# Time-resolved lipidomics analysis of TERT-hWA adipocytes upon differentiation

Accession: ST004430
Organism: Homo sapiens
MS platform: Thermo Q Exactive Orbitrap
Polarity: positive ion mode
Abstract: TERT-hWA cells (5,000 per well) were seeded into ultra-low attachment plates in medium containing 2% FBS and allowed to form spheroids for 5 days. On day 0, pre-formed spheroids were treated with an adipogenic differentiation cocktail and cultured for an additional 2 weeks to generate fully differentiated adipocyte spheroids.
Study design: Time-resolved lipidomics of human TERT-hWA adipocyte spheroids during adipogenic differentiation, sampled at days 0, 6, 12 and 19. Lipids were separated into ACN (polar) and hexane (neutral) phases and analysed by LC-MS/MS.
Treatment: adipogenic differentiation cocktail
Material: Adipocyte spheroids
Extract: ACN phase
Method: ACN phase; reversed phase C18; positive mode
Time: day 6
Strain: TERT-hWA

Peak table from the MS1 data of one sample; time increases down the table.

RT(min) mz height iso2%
0.28 516.7720 9.9e3 -
0.32 786.7634 1.2e4 -
0.37 268.1397 1.3e4 -
0.37 321.3195 1.1e4 -
0.42 346.8406 1.3e4 -
0.42 511.8194 1.1e4 -
0.46 331.2229 1.1e4 -
0.46 307.2472 1.0e4 -
0.51 686.8197 1.1e4 -
0.51 506.7430 1.0e4 -
0.51 490.7577 9.8e3 -
0.55 462.1474 1.4e4 -
0.55 388.2697 1.3e4 -
0.55 258.2431 1.2e4 -
0.55 672.5266 1.2e4 -
0.59 434.7946 1.4e4 -
0.59 293.2106 1.2e4 -
0.82 314.1812 1.2e5 -
0.82 258.1104 1.2e5 -
0.86 311.1466 1.4e5 -
0.86 325.1622 1.1e5 -
0.86 254.1602 8.1e4 -
0.86 303.1573 7.4e4 -
0.86 355.2815 6.8e4 -
0.91 251.1627 1.3e5 -
0.91 286.9584 1.2e5 -
0.91 282.2045 1.1e5 -
0.91 292.2118 1.1e5 -
0.91 269.1738 9.0e4 -
0.91 311.2559 8.3e4 -
0.91 296.2433 8.2e4 -
0.91 321.1674 7.9e4 -
0.91 323.1822 7.0e4 -
0.91 365.3008 6.0e4 -
0.91 261.1459 5.6e4 -
0.95 353.2290 1.2e5 -
0.95 263.1621 9.9e4 -
0.95 351.2145 9.1e4 -
0.95 265.1788 6.6e4 -
0.95 319.1879 6.6e4 -
0.95 349.1988 5.9e4 -
1.00 298.2376 1.1e5 -
1.00 275.1622 9.5e4 -
1.00 309.2043 9.0e4 -
1.00 270.2064 8.7e4 -
1.00 305.1720 6.3e4 -
1.00 297.2051 3.7e4 -
1.00 400.3057 3.6e4 -
1.04 253.1800 1.3e5 -
1.04 258.2066 9.1e4 -
1.04 272.2222 9.0e4 -
1.04 321.2044 8.1e4 -
1.04 286.2378 8.0e4 -
1.04 281.2108 6.8e4 -
1.04 377.2089 6.7e4 -
1.04 402.3217 6.6e4 -
1.04 289.1776 5.9e4 -
1.04 284.2220 5.9e4 -
1.04 335.2201 5.8e4 -
1.04 328.2121 5.3e4 -
1.04 256.1908 5.2e4 -
1.04 316.2120 4.4e4 -
1.04 311.2207 4.4e4 -
1.09 301.1644 1.5e5 -
1.09 322.2587 1.0e5 -
1.09 255.1956 7.3e4 -
1.09 302.2327 6.7e4 -
1.09 316.2484 6.4e4 -
1.09 386.2539 5.4e4 -
1.09 344.2430 4.4e4 -
1.09 326.2325 4.3e4 -
1.09 338.2320 4.0e4 -
1.13 294.2640 1.3e5 -
1.13 358.2220 6.3e4 -
1.13 354.2637 5.2e4 -
1.13 285.2054 3.8e4 -
1.18 338.7965 9.5e4 -
1.18 456.7114 6.9e4 -
1.18 398.7522 6.9e4 -
1.18 303.1946 6.5e4 -
1.18 322.2227 6.4e4 -
1.18 286.2014 6.1e4 -
1.18 283.1902 5.4e4 -
1.18 458.7087 5.1e4 -
1.18 514.6707 4.4e4 -
1.18 370.2954 3.6e4 -
1.23 356.2795 1.3e5 -
1.23 342.2638 9.7e4 -
1.23 314.2323 9.6e4 -
1.23 352.2849 9.4e4 -
1.23 340.7934 8.9e4 -
1.23 334.2951 8.4e4 -
1.23 342.2274 8.1e4 -
1.23 340.2487 6.9e4 -
1.23 406.7841 5.5e4 -
1.23 308.2221 4.4e4 -
1.23 254.2116 3.4e4 -
1.23 367.2462 3.2e4 -
1.23 261.1851 3.1e4 -
1.23 400.2700 3.0e4 -
